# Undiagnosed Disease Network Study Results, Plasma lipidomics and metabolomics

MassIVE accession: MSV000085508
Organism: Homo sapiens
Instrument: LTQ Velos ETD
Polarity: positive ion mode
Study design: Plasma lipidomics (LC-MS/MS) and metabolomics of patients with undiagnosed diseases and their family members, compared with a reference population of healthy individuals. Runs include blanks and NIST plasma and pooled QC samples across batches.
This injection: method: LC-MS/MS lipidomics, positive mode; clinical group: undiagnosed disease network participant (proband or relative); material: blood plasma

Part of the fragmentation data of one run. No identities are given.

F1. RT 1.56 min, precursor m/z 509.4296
peak_list <- data.frame(productMz = c(154.0724, 356.2576, 478.4547),
  height = c(29, 100, 29))

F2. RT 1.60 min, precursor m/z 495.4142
peak_list <- data.frame(productMz = c(140.0739, 154.1132, 342.3371, 343.3692, 356.2993, 357.2699, 435.9689, 439.4026, 464.3679, 495.4079),
  height = c(55, 10, 28, 2, 37, 6, 4, 3, 12, 100))

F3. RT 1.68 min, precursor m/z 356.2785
peak_list <- data.frame(productMz = c(81.1106, 98.1097, 123.0478, 140.0277, 154.1494, 185.0477, 199.1659, 230.1279, 265.1995, 297.1543, 321.0332, 339.2466, 356.2829),
  height = c(22, 15, 88, 100, 35, 9, 19, 7, 4, 4, 9, 5, 62))

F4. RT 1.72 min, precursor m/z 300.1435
peak_list <- data.frame(productMz = c(116.1404, 160.2034, 167.9838, 200.2197, 206.0150, 239.8817, 240.9839, 241.7571, 255.9731, 256.8899, 262.8573, 283.3205),
  height = c(31, 22, 57, 15, 15, 10, 40, 60, 26, 27, 6, 100))

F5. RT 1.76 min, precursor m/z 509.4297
peak_list <- data.frame(productMz = c(154.0781, 356.2473, 478.3634),
  height = c(26, 100, 25))

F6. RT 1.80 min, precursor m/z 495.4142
peak_list <- data.frame(productMz = c(123.0857, 140.0705, 154.1445, 342.1814, 343.1261, 356.2775, 357.2846, 410.9245, 436.9398, 439.1735, 464.3417, 465.4089, 477.2027),
  height = c(9, 100, 23, 57, 5, 91, 7, 6, 9, 11, 21, 7, 7))

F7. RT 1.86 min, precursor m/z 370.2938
peak_list <- data.frame(productMz = c(81.0684, 98.0436, 123.0374, 154.0792, 199.0746, 217.0213, 339.2357),
  height = c(12, 13, 100, 36, 23, 9, 8))

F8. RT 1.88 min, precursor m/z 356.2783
peak_list <- data.frame(productMz = c(95.0834, 123.1450, 139.0917, 140.0583, 141.1236, 154.1364, 185.1327, 255.2787, 274.9951, 296.0357, 311.2602, 339.2798, 340.0698, 351.0651),
  height = c(6, 100, 7, 100, 4, 53, 15, 4, 7, 5, 5, 14, 4, 4))

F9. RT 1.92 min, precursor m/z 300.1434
peak_list <- data.frame(productMz = c(140.0790, 145.0288, 199.0309, 222.1261, 240.9330, 243.1775, 256.0792, 281.2154, 282.1599, 283.1110, 283.7258),
  height = c(8, 4, 15, 4, 22, 9, 11, 6, 12, 100, 14))

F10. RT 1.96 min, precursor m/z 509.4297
peak_list <- data.frame(productMz = c(154.0397, 356.1945, 478.3740),
  height = c(28, 100, 23))

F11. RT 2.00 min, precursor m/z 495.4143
peak_list <- data.frame(productMz = c(140.0734, 154.1790, 342.3368, 356.3031, 357.1803, 435.0428, 439.2055, 464.4625, 465.4426, 477.0057, 478.3955),
  height = c(100, 30, 69, 81, 9, 8, 8, 50, 4, 16, 9))

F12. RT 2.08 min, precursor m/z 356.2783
peak_list <- data.frame(productMz = c(81.0434, 84.0579, 123.0027, 139.9811, 154.1642, 185.0388, 199.0393, 217.1357, 268.8063, 297.1139, 311.1338, 325.3332, 339.2560),
  height = c(6, 5, 100, 73, 15, 5, 10, 10, 4, 5, 10, 7, 9))

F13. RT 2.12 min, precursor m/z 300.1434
peak_list <- data.frame(productMz = c(99.0130, 199.0067, 200.0107, 213.0210, 217.9785, 224.7733, 240.8852, 242.0493, 255.9879, 258.0565, 258.9466, 264.2687, 272.0296, 282.2828, 283.2794),
  height = c(15, 38, 32, 8, 9, 6, 20, 100, 29, 5, 21, 20, 13, 31, 60))

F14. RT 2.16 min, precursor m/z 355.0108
peak_list <- data.frame(productMz = c(229.1656, 247.1736, 293.0416, 294.9935, 309.0159, 309.8213, 311.0677, 336.9642),
  height = c(7, 16, 43, 53, 100, 4, 32, 58))

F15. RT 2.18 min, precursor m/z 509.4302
peak_list <- data.frame(productMz = c(154.0202, 356.1885, 357.2244, 478.3610),
  height = c(28, 100, 5, 25))

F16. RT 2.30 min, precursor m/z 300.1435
peak_list <- data.frame(productMz = c(237.0592, 254.3091, 256.0466, 272.2533, 282.2365, 283.0921),
  height = c(4, 5, 4, 7, 20, 100))

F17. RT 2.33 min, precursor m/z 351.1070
peak_list <- data.frame(productMz = c(102.0857, 144.1720, 146.1763, 164.1666, 164.9529, 171.0480, 172.1372, 191.1275, 192.1515, 193.1082, 209.1595, 210.1484, 211.1314, 218.2137, 219.1704, 221.0068, 233.1295, 246.2242, 253.0774, 259.2710, 260.8499, 267.2101, 289.1725, 292.8854, 303.3558, 304.3616, 305.3523, 307.1383, 308.1019, 313.1971, 314.2101, 319.0171, 323.2371, 329.8202, 332.2538, 333.2229),
  height = c(4, 11, 4, 12, 4, 86, 21, 13, 16, 11, 13, 75, 100, 87, 51, 8, 5, 5, 6, 5, 7, 18, 4, 35, 8, 17, 22, 27, 17, 11, 11, 7, 7, 5, 42, 73))

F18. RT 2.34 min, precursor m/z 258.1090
peak_list <- data.frame(productMz = c(104.1066, 124.9995, 184.0729, 258.1124),
  height = c(100, 6, 10, 60))

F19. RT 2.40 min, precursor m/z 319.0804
peak_list <- data.frame(productMz = c(193.1126, 206.1576, 258.9708, 271.2263, 273.1932, 283.0497, 286.9953, 299.1621, 300.3367, 301.2656, 302.2234),
  height = c(4, 4, 5, 8, 13, 6, 6, 4, 17, 43, 100))

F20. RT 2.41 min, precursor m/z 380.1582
peak_list <- data.frame(productMz = c(97.0046, 105.9870, 120.8568, 167.0466, 176.1079, 195.0020, 197.0567, 215.0673, 240.2417, 243.0172, 260.0240, 260.1372, 293.0550),
  height = c(16, 6, 5, 10, 7, 14, 67, 100, 7, 31, 6, 5, 20))

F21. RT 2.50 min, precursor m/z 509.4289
peak_list <- data.frame(productMz = c(154.0610, 356.2100, 478.3153),
  height = c(30, 100, 31))

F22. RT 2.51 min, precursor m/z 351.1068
peak_list <- data.frame(productMz = c(140.8798, 142.8719, 143.0878, 163.1158, 171.1200, 172.1245, 191.0889, 192.0948, 210.1294, 344.0617),
  height = c(12, 13, 16, 16, 100, 26, 15, 36, 15, 14))

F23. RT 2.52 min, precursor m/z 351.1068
peak_list <- data.frame(productMz = c(115.1008, 135.0451, 144.0848, 144.8748, 163.0124, 164.1029, 171.0870, 172.0174, 186.0020, 192.0652, 197.1721, 200.8646, 210.0669, 211.1081, 218.0686, 219.1167, 238.0950, 245.1658, 252.1213, 281.7925, 283.3480, 292.9853, 303.2368, 304.2945, 305.2653, 306.8549, 309.0951, 319.0367, 333.2692, 334.1882),
  height = c(12, 5, 12, 7, 5, 7, 78, 34, 4, 8, 11, 4, 53, 64, 100, 34, 13, 6, 26, 14, 10, 30, 6, 13, 19, 7, 16, 9, 49, 8))

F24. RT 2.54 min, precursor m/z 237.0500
peak_list <- data.frame(productMz = c(87.1035, 103.9775, 105.0196, 119.0031, 122.0700, 138.0935, 159.0663, 163.1736, 171.1429, 178.9328, 191.1750, 205.0800, 218.1743, 219.2511),
  height = c(9, 94, 8, 29, 5, 8, 4, 4, 9, 5, 5, 100, 13, 21))

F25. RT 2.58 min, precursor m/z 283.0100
peak_list <- data.frame(productMz = c(89.0123, 133.0225, 177.0598, 195.0717, 221.1454, 239.1386, 265.2492),
  height = c(58, 100, 95, 18, 8, 10, 11))

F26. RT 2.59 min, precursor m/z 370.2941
peak_list <- data.frame(productMz = c(81.0558, 95.1040, 98.0796, 123.0193, 154.0666, 199.0133, 217.1018, 254.0232, 283.1993, 339.2334, 353.1266, 370.2996),
  height = c(10, 5, 9, 100, 42, 24, 9, 11, 10, 7, 8, 93))

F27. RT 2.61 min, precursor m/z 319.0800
peak_list <- data.frame(productMz = c(113.1455, 118.0881, 125.0067, 151.0866, 152.0625, 156.1705, 176.0020, 181.1405, 191.1427, 203.0987, 207.0492, 213.0649, 215.1014, 229.0419, 231.0696, 235.0866, 237.0206, 238.1765, 243.0278, 243.9329, 245.1907, 259.0671, 263.1164, 272.1399, 273.0824, 275.2360, 277.2018, 283.3136, 285.2812, 286.2366, 287.1341, 289.2646, 291.3364, 299.1279, 301.2118, 302.1485),
  height = c(7, 24, 6, 25, 8, 16, 10, 5, 14, 7, 13, 7, 29, 18, 11, 34, 62, 20, 12, 6, 18, 100, 13, 8, 23, 15, 15, 23, 32, 15, 90, 10, 7, 17, 98, 21))

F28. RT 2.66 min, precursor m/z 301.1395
peak_list <- data.frame(productMz = c(95.0790, 110.9664, 128.9110, 136.9573, 147.0973, 171.0292, 173.0885, 175.8718, 179.1816, 215.2126, 219.0339, 226.0987, 227.0495, 231.0972, 240.2875, 241.1020, 242.1306, 242.8444, 245.2541, 255.1708, 257.1153, 265.1484, 269.0873, 283.1058, 284.2128),
  height = c(9, 6, 7, 14, 4, 7, 4, 4, 5, 21, 50, 4, 10, 4, 31, 23, 17, 7, 14, 45, 61, 6, 44, 100, 96))

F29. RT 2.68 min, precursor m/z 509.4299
peak_list <- data.frame(productMz = c(154.1652, 344.9910, 356.3135, 357.3649, 427.1007, 451.1453, 477.2327, 478.4653, 491.3033),
  height = c(32, 21, 100, 7, 25, 4, 9, 31, 5))

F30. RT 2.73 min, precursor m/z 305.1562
peak_list <- data.frame(productMz = c(85.0771, 102.0115, 136.9718, 140.9547, 144.9467, 145.9756, 155.0305, 161.0034, 171.9541, 172.9861, 183.0105, 199.9342, 205.0893, 205.7611, 206.9151, 215.2756, 217.2428, 223.0627, 227.1267, 228.1302, 233.1822, 236.9992, 239.0179, 245.9362, 261.2951, 263.1997, 269.0684, 273.0542, 274.0293, 277.9410, 287.1995, 288.1494),
  height = c(19, 19, 8, 9, 7, 4, 28, 5, 4, 15, 9, 4, 13, 8, 6, 15, 6, 76, 53, 6, 8, 5, 5, 9, 8, 8, 12, 100, 16, 27, 67, 4))

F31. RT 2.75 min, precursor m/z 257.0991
peak_list <- data.frame(productMz = c(101.1152, 111.1332, 116.0295, 117.0807, 117.9760, 122.9571, 125.9451, 140.0768, 142.1275, 145.1345, 151.0978, 154.8565, 159.0731, 160.8506, 163.0632, 167.0451, 175.0078, 183.1530, 187.0894, 193.1266, 197.1555, 199.2067, 201.1159, 209.0592, 225.1556, 229.2072, 238.1076, 239.2820, 243.0574),
  height = c(9, 10, 8, 56, 8, 8, 14, 53, 12, 18, 9, 12, 100, 19, 9, 6, 25, 7, 27, 5, 6, 8, 5, 5, 32, 17, 21, 82, 10))

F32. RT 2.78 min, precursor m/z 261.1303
peak_list <- data.frame(productMz = c(175.1151, 179.1210, 183.0509, 201.1576, 216.8732, 228.9641, 243.2559),
  height = c(7, 31, 100, 6, 5, 89, 24))

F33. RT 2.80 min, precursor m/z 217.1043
peak_list <- data.frame(productMz = c(102.0818, 114.1334, 117.0384, 127.0257, 132.0537, 133.0368, 134.9619, 155.1071, 159.1651, 173.1235, 184.0150, 189.2391, 198.0168, 199.0004),
  height = c(7, 19, 7, 8, 9, 47, 9, 36, 11, 28, 7, 22, 18, 100))

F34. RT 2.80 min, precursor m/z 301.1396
peak_list <- data.frame(productMz = c(128.9530, 240.2319, 241.1444, 242.1461, 245.0777, 253.0941, 255.1118),
  height = c(48, 23, 36, 18, 51, 22, 100))

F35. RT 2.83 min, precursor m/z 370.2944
peak_list <- data.frame(productMz = c(81.1065, 98.0884, 123.0317, 154.0453, 199.0786, 217.1474, 339.2964),
  height = c(10, 5, 100, 26, 24, 8, 7))

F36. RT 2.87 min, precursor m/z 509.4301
peak_list <- data.frame(productMz = c(154.0876, 356.2433, 478.3288),
  height = c(24, 100, 26))

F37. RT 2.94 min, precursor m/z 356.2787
peak_list <- data.frame(productMz = c(77.0223, 85.1075, 98.1342, 123.0440, 123.9319, 135.0466, 139.1375, 140.0739, 144.9186, 149.0699, 153.0730, 185.0779, 195.1002, 199.0218, 217.1890, 223.9820, 227.0952, 246.1871, 250.1815, 251.9756, 255.2484, 256.3054, 256.9717, 263.2278, 268.0286, 274.8399, 286.0662, 296.0720, 297.2090, 309.3594, 310.0807, 311.2527, 320.9550, 325.2574, 338.1795, 339.2051),
  height = c(4, 9, 7, 88, 7, 11, 9, 100, 5, 6, 6, 9, 6, 15, 5, 4, 4, 6, 5, 5, 6, 5, 6, 9, 4, 8, 12, 5, 18, 8, 7, 4, 5, 8, 12, 36))

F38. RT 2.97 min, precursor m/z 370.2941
peak_list <- data.frame(productMz = c(81.0405, 95.0824, 98.0973, 123.0226, 154.0398, 199.0614, 217.1809, 314.3726, 339.2294),
  height = c(11, 4, 10, 100, 36, 28, 8, 4, 10))

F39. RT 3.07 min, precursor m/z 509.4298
peak_list <- data.frame(productMz = c(154.0681, 356.2318, 478.3448, 491.2975),
  height = c(32, 100, 32, 4))

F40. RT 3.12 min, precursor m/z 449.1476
peak_list <- data.frame(productMz = c(128.9534, 260.9918, 337.0229, 393.0851, 449.1419),
  height = c(5, 13, 50, 100, 17))
